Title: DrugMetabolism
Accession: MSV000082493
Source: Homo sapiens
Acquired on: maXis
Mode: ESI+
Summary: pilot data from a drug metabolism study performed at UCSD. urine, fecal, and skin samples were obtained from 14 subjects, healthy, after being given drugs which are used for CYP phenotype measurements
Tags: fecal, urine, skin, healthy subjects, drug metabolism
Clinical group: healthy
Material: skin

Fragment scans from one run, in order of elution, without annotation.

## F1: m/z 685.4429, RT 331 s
685.4421/999,682.9703/94,177.1096/37,89.0543/31,166.0894/29,683.4651/29,133.0818/28,97.0956/28,652.4283/28,683.4324/24,243.1518/20,111.1127/18,349.1836/14,357.2665/14,254.1443/13,276.1545/13,298.1672/13,641.9130/13,188.1039/13,589.4297/12,210.1131/12,379.7853/11

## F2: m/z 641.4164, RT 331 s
641.4161/999,638.9387/44,639.4399/35,133.0826/15,630.4259/13,177.1105/12,630.9273/11,89.0552/9,166.0889/6,232.1282/6,608.4091/5,608.9156/5

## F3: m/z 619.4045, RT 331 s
619.4034/999,616.9231/24,617.4283/23,133.0825/22,177.1102/19,540.0048/14,89.0545/13,155.0987/8,221.1397/7,608.4139/6,199.1254/6,166.0889/6,483.2802/6,477.9868/5,243.1517/5

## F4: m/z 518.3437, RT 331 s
518.3429/999,133.0817/20,177.1108/18,89.0554/14,507.3540/9,188.1014/9,515.3922/8,155.0975/8,516.3583/8,221.1400/8

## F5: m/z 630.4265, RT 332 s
627.3887/999,133.0839/540,627.8911/495,89.0553/487,188.1028/421,254.1409/371,177.1117/354,210.1153/336,166.0878/258,111.1129/227,232.1272/223,349.1846/217,109.0988/216,597.8965/216,144.0731/203,221.1346/200,117.0876/198,628.4047/185,313.2318/183,97.0976/177,276.1526/173,630.4173/154

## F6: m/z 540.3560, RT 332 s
540.3563/999,133.0836/18,497.2720/15,177.1098/12,538.3788/11,221.1386/10,529.3518/10,417.2390/8,166.0899/8,199.1257/8,169.0859/8,232.1317/7,537.8881/7,529.8539/7,89.0586/6,395.2321/6,507.3479/6,529.8831/6,377.2106/6,537.3837/5,511.4807/5,484.5316/5

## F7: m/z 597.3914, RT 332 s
597.3903/999,594.9120/24,595.4150/22,133.0829/20,177.1097/19,89.0554/13,586.4006/12,586.8987/12,221.1377/9,199.1242/9,155.0975/7,188.1013/6

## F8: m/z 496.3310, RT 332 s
496.3295/999,133.0831/20,177.1113/19,102.0624/11,89.0524/10,188.1039/9,221.1427/9,166.0851/6,141.1614/6,485.8403/5

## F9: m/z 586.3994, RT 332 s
133.0824/999,166.0878/959,188.1019/769,89.0551/735,177.1097/512,144.0740/496,210.1164/430,232.1293/382,461.2684/343,254.1408/326,586.3958/309,83.0809/261,276.1569/254,583.3599/248,97.0957/243,335.2487/207,393.2074/193,349.1843/189,357.2598/188,461.7677/153,583.8610/148,437.2382/142

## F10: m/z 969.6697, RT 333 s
969.6685/999,965.7181/15,966.7192/8

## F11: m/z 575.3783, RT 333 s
575.3773/999,133.0831/23,572.8998/17,89.0540/16,177.1100/16,573.3987/13,564.3867/11,221.1367/11,199.1241/9,155.0973/8,564.8902/7,210.1147/6,243.1506/5,97.0970/5

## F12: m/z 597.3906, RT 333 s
597.3898/999,594.9116/21,133.0828/17,595.4101/15,89.0550/15,586.9034/13,177.1098/13,586.3956/10,210.1154/9,439.2494/8,564.3846/7,166.0884/7,221.1374/7,188.1012/6,564.8873/5
